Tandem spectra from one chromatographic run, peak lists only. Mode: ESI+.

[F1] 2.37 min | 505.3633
Peak m/z,Int.
59.063,970
123.041,196
235.112,271
342.306,654
444.257,248
445.171,497
452.228,125
461.193,2341
461.293,380
462.259,887
462.282,634
470.358,767
470.377,1022
487.435,130
505.361,10000

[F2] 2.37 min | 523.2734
Peak m/z,Int.
59.063,1362
117.103,69
184.073,597
211.093,140
220.131,127
235.134,164
267.124,70
278.179,71
331.144,234
331.162,117
403.161,430
403.205,86
436.353,246
436.367,246
463.130,184
463.181,368
463.297,92
465.243,92
505.246,96
523.272,10000

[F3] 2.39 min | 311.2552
Peak m/z,Int.
95.091,58
108.079,62
109.106,83
123.043,66
127.085,67
131.086,68
149.021,146
153.088,98
164.067,102
175.107,79
184.102,81
195.171,139
208.136,57
209.113,173
220.136,89
221.116,511
223.143,89
224.136,60
224.170,119
227.100,60
241.141,93
250.245,126
254.281,127
264.261,210
269.181,65
276.205,182
280.284,200
281.294,1118
282.281,418
293.191,68
294.159,137
294.198,376
294.217,334
294.248,239
294.280,393
311.256,10000

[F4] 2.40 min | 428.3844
Peak m/z,Int.
59.063,2839
88.107,87
88.114,285
123.123,137
301.128,160
309.285,163
311.283,217
311.296,508
316.222,164
327.072,334
327.225,668
346.208,172
370.334,711
411.167,656
411.188,406
428.385,10000

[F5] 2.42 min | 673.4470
Peak m/z,Int.
89.061,98
133.086,173
143.112,85
177.108,62
221.141,79
265.171,73
327.198,77
367.205,341
394.303,73
459.278,192
459.292,116
460.280,319
490.359,95
553.251,129
600.251,120
600.307,55
612.481,76
613.222,101
613.465,106
614.327,106
614.359,93
614.390,50
634.246,61
637.232,185
656.338,779
656.483,125
656.509,500
671.276,142
673.447,10000

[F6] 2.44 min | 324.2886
Peak m/z,Int.
149.023,5597
149.052,188
181.063,208
205.085,1941
223.105,173
241.115,180
271.165,254
279.159,4717
282.182,1147
289.179,295
289.248,262
289.269,197
306.235,202
306.278,1114
307.255,270
307.267,406
324.289,10000

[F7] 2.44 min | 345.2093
Peak m/z,Int.
59.062,110
71.954,92
98.982,67
109.100,94
155.033,196
209.114,130
229.096,119
252.008,179
262.984,164
277.227,75
285.169,1001
296.237,97
304.159,111
304.217,79
309.246,297
327.200,142
327.250,163
327.300,258
328.007,68
328.020,75
328.080,2178
328.209,122
328.287,1421
345.211,10000

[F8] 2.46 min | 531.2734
Peak m/z,Int.
119.086,3235
122.072,784
133.065,821
135.082,135
235.147,335
237.170,176
243.103,203
261.116,198
263.124,463
279.122,153
295.111,107
307.121,439
397.201,894
410.308,898
411.175,380
437.202,161
471.310,172
472.309,635
473.308,149
473.333,109
496.378,141
531.275,10000

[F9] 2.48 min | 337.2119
Peak m/z,Int.
59.062,10000
236.140,475
254.147,576
279.090,1281
335.171,449

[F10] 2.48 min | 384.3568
Peak m/z,Int.
59.062,10000
72.089,956
81.071,1013
88.112,1057
102.126,379
119.084,1023
121.098,413
158.107,1180
195.144,786
203.019,1069
239.202,1161
283.149,316
296.297,6666
302.128,978
302.143,3097
311.232,1324
313.332,996
322.215,1684
323.219,1686
324.211,6418
325.204,3045
326.209,4234
331.302,1365
343.129,1043
343.163,1737
343.170,2433
343.224,348
349.287,701
349.314,876
366.311,3950
367.220,360
367.276,1618
367.299,3055
367.346,1798
367.368,9860

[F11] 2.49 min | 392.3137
Peak m/z,Int.
113.133,113
121.027,100
149.023,3062
150.026,1433
167.033,519
251.046,169
252.053,119
279.156,579
280.159,318
280.180,114
336.321,111
351.278,256
357.245,115
357.302,2549
375.314,1504
392.311,10000

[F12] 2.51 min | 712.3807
Peak m/z,Int.
59.062,247
184.072,852
295.192,431
321.220,200
322.221,301
327.221,227
429.224,289
429.244,347
430.253,579
529.391,353
581.245,471
637.313,916
639.319,212
651.461,854
651.501,427
652.484,5469
654.336,285
659.277,609
659.304,215
671.258,217
671.290,1890
677.432,218
695.341,441
712.384,10000

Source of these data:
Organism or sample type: Homo sapiens
This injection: dose: 200 µM oleate for 24 h; genotype: PNPLA3 knockdown (shRNA); strain: HuH-7_Lok; treatment: BSA-oleate; medium: delipidated serum DMEM; material: HuH-7_Lok liver cell line cells
Data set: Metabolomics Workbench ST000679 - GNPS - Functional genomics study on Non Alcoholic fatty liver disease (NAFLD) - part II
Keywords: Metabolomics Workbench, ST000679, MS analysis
